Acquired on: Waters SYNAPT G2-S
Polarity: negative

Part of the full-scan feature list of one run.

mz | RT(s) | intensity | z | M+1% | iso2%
146.961 | 453 | 1.3e3 | - | - | -
348.938 | 456 | 9.6e2 | - | - | -
149.061 | 457 | 1.8e3 | - | - | -
498.288 | 459 | 1.7e5 | 1 | 27 | 7
566.274 | 459 | 2.2e4 | 1 | 32 | 10
634.261 | 459 | 4.0e3 | 1 | 30 | 8
702.248 | 459 | 3.6e3 | 1 | 29 | -
770.235 | 459 | 1.9e3 | 1 | 37 | -
556.246 | 459 | 1.2e3 | - | - | -
838.221 | 459 | 1.0e3 | - | - | -
557.251 | 459 | 7.3e2 | - | - | -
232.924 | 463 | 1.1e3 | - | - | -
229.145 | 467 | 1.1e3 | - | - | -
447.132 | 474 | 9.2e2 | 1 | 29 | -
305.081 | 475 | 2.9e3 | - | - | -
238.931 | 476 | 9.1e2 | - | - | -
398.935 | 483 | 1.8e3 | - | - | -
315.180 | 487 | 2.6e3 | - | - | -
337.162 | 487 | 1.4e3 | - | - | -
243.161 | 491 | 1.2e3 | - | - | -
279.614 | 498 | 3.3e3 | 2 | 32 | -
407.279 | 499 | 2.5e5 | 1 | 20 | 3
475.266 | 499 | 5.0e4 | 1 | 24 | -
543.253 | 499 | 1.3e4 | 1 | 25 | 5
611.239 | 499 | 6.3e3 | - | - | -
547.196 | 499 | 6.0e3 | 1 | 47 | -
679.227 | 499 | 3.6e3 | 1 | 29 | -
465.237 | 499 | 3.3e3 | - | - | -
453.284 | 499 | 2.0e3 | - | - | -
747.214 | 499 | 1.7e3 | - | - | -
467.235 | 499 | 9.7e2 | - | - | -
321.210 | 499 | 9.6e2 | 1 | 25 | -
293.179 | 502 | 7.8e3 | - | - | -
294.182 | 505 | 1.3e3 | 1 | 21 | -
200.881 | 507 | 1.2e3 | - | - | -
478.846 | 507 | 9.6e2 | 1 | 24 | -
289.619 | 508 | 1.5e3 | - | - | -
289.120 | 511 | 2.8e3 | - | - | -
268.868 | 512 | 1.4e3 | - | - | -
600.225 | 512 | 1.2e3 | - | - | -
274.885 | 514 | 4.4e3 | - | - | -
361.162 | 514 | 1.3e3 | - | - | -
221.155 | 514 | 1.1e3 | - | - | -
236.105 | 514 | 1.1e3 | - | - | -
275.168 | 515 | 3.3e3 | 1 | 21 | -
206.898 | 515 | 2.7e3 | - | - | -
251.132 | 519 | 3.4e3 | 1 | 14 | -
263.132 | 520 | 9.3e2 | - | - | -
288.619 | 523 | 8.3e3 | - | - | -
387.286 | 523 | 4.7e3 | - | - | -
287.611 | 524 | 1.8e3 | - | - | -
410.859 | 524 | 1.3e3 | 1 | 29 | -
311.168 | 525 | 7.6e2 | - | - | -
342.872 | 526 | 2.8e3 | - | - | -
421.225 | 526 | 9.7e2 | - | - | -
498.929 | 529 | 9.5e3 | 1 | 10 | 7
343.212 | 530 | 1.5e3 | - | - | -
368.797 | 530 | 1.2e3 | - | - | -
307.158 | 533 | 1.2e3 | 1 | 24 | -
397.107 | 534 | 7.9e2 | - | - | -
295.158 | 537 | 2.6e3 | - | - | -
257.846 | 538 | 1.1e3 | - | - | -
300.809 | 540 | 1.3e3 | - | - | -
405.064 | 543 | 2.3e3 | 1 | 31 | 15
265.148 | 545 | 6.4e4 | 1 | 13 | 5
333.135 | 545 | 3.4e3 | - | - | -
339.184 | 546 | 2.3e3 | 1 | 21 | -
256.846 | 551 | 3.8e3 | - | - | -
383.209 | 551 | 9.2e2 | 1 | 29 | -
325.184 | 552 | 1.6e3 | 1 | 26 | -
322.213 | 552 | 1.6e3 | - | - | -
300.124 | 554 | 1.3e3 | - | - | -
389.197 | 554 | 7.4e2 | - | - | -
321.210 | 555 | 6.7e3 | - | - | -
217.854 | 558 | 1.0e3 | - | - | -
321.174 | 558 | 8.3e2 | - | - | -
199.851 | 559 | 1.3e3 | - | - | -
337.204 | 560 | 8.3e2 | - | - | -
297.152 | 562 | 3.6e3 | 1 | 24 | 7
307.194 | 563 | 1.6e3 | - | - | -
309.173 | 564 | 7.6e3 | 1 | 19 | -
279.163 | 570 | 8.9e3 | 1 | 17 | 6
315.253 | 571 | 2.8e3 | - | - | -
353.200 | 573 | 5.5e3 | 1 | 25 | -
371.243 | 573 | 1.2e3 | - | - | -
443.348 | 573 | 7.4e2 | - | - | -
351.221 | 574 | 7.8e2 | - | - | -
343.156 | 575 | 1.3e3 | - | - | -
275.168 | 577 | 1.4e4 | 1 | 16 | 6
397.225 | 577 | 3.9e3 | 1 | 26 | 7
277.146 | 578 | 1.0e3 | - | - | -
339.199 | 579 | 1.1e3 | - | - | -
303.199 | 580 | 4.2e3 | - | - | -
441.251 | 581 | 2.6e3 | - | - | -
485.277 | 581 | 1.5e3 | - | - | -
304.202 | 584 | 8.2e2 | - | - | -
311.168 | 587 | 1.2e4 | 1 | 21 | 5
281.621 | 588 | 1.4e3 | - | - | -
258.085 | 588 | 1.0e3 | - | - | -
584.230 | 589 | 8.8e2 | - | - | -
